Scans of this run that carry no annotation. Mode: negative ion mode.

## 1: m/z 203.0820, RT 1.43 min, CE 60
mz | int [%]
55.8969 | 10
59.0138 | 82
84.0809 | 10
133.0611 | 11
201.0717 | 100

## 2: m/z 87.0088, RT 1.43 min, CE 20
mz | int [%]
54.9293 | 16
87.0091 | 100

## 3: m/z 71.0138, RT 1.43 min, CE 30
mz | int [%]
53.0661 | 17
71.0139 | 100

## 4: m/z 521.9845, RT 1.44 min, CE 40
mz | int [%]
78.9591 | 27
134.0237 | 6
135.0316 | 14
152.9958 | 61
201.0717 | 32
202.0788 | 100
203.0872 | 87
227.9265 | 10
365.9461 | 5
435.2516 | 16
462.9271 | 4

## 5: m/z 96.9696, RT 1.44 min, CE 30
mz | int [%]
78.9591 | 100
96.9698 | 43

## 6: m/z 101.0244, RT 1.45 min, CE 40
mz | int [%]
100.9259 | 41
100.9336 | 17
100.9462 | 46
100.9607 | 8
101.0243 | 18
101.0608 | 100

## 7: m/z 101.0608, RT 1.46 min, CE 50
mz | int [%]
57.0346 | 5
101.0608 | 100

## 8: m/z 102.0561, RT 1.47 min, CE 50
mz | int [%]
64.9597 | 64
102.0564 | 100

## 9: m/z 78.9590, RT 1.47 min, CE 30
mz | int [%]
65.7577 | 28
69.8307 | 31
78.9593 | 100

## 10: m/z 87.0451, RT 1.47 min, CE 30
mz | int [%]
64.9003 | 35
87.0456 | 100

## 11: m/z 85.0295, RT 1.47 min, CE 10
mz | int [%]
61.9922 | 9
85.0296 | 100

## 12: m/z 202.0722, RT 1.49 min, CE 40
mz | int [%]
55.0191 | 29
57.0349 | 6
58.0300 | 47
59.0141 | 70
71.0143 | 4
82.0303 | 5
83.0142 | 27
84.0458 | 14
85.0300 | 5
86.0251 | 15
94.0300 | 8
100.0407 | 71
112.0408 | 100
113.0251 | 4
114.0565 | 7
124.0410 | 8
128.0358 | 50
142.0515 | 12
154.0518 | 7

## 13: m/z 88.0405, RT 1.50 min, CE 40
mz | int [%]
88.0404 | 100

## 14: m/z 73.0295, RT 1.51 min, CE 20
mz | int [%]
60.7464 | 100

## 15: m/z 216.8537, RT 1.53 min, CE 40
mz | int [%]
59.0139 | 100
116.9286 | 38
174.9927 | 29
199.8513 | 49
201.0707 | 12
202.0788 | 38
203.0871 | 33
216.8538 | 28

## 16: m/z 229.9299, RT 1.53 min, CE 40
mz | int [%]
201.0714 | 31
202.0788 | 100
203.0871 | 90

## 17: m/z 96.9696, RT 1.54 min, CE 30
mz | int [%]
78.9592 | 100
91.9344 | 36
96.9697 | 97

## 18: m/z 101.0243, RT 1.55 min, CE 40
mz | int [%]
57.0345 | 90
101.0246 | 100

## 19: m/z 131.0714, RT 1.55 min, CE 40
mz | int [%]
59.0139 | 100
131.0715 | 16

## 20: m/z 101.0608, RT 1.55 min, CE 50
mz | int [%]
65.8816 | 7
101.0607 | 100

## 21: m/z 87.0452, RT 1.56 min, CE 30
mz | int [%]
55.3908 | 5
87.0451 | 100

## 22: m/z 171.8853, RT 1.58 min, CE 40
mz | int [%]
61.9884 | 70
125.8925 | 100
171.8855 | 14

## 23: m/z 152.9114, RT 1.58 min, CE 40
mz | int [%]
61.9885 | 5
78.9591 | 5
106.9187 | 100

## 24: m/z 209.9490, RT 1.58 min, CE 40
mz | int [%]
61.9884 | 100
202.0788 | 6
203.0869 | 5
209.9492 | 34

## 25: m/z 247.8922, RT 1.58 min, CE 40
mz | int [%]
61.9884 | 100
63.9927 | 4
201.8997 | 19
202.0788 | 9
203.0868 | 8
247.8930 | 16

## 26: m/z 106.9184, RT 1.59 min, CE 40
mz | int [%]
54.3154 | 3
75.3858 | 2
86.0681 | 3
90.9236 | 7
106.9184 | 100

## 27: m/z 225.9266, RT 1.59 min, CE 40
mz | int [%]
61.9884 | 100
201.0716 | 5
202.0788 | 19
203.0869 | 17
225.9267 | 27

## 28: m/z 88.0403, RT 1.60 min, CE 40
mz | int [%]
88.0404 | 100

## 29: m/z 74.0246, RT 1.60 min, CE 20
mz | int [%]
57.5114 | 6
59.3149 | 8
68.3592 | 6
69.6934 | 7
74.0247 | 100

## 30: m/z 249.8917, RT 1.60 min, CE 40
mz | int [%]
61.9884 | 100
201.0714 | 15
202.0788 | 44
203.0867 | 41
203.8988 | 15
249.8922 | 18

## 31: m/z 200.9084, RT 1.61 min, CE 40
mz | int [%]
59.0139 | 100

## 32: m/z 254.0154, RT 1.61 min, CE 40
mz | int [%]
61.9885 | 18
201.0711 | 30
202.0788 | 100
203.0872 | 81

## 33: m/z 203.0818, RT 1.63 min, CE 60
mz | int [%]
59.0138 | 100
108.1108 | 4
201.0715 | 40

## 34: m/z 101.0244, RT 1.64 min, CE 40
mz | int [%]
59.0139 | 62
101.0246 | 100

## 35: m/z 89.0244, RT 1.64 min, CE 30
mz | int [%]
71.0139 | 3
89.0244 | 100

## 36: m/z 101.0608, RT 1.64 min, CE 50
mz | int [%]
59.0139 | 17
101.0608 | 100

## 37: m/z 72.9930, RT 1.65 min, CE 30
mz | int [%]
50.6006 | 10
54.1127 | 9
56.5614 | 9
72.9929 | 100

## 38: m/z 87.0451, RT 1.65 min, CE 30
mz | int [%]
54.4897 | 6
55.2701 | 6
60.7220 | 7
87.0451 | 100

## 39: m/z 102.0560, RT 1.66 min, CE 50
mz | int [%]
59.0140 | 100
102.0565 | 38

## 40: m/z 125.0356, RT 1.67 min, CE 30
mz | int [%]
82.0050 | 25
96.9602 | 19
96.9934 | 100
113.0158 | 17

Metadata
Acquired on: Thermo Orbitrap Exploris 120
Sample: run type: pooled QC; material: Colon; chromatography: HILIC; Premier ZHILIC column (2.1 × 100 mm, 1.7 μm)
Dataset: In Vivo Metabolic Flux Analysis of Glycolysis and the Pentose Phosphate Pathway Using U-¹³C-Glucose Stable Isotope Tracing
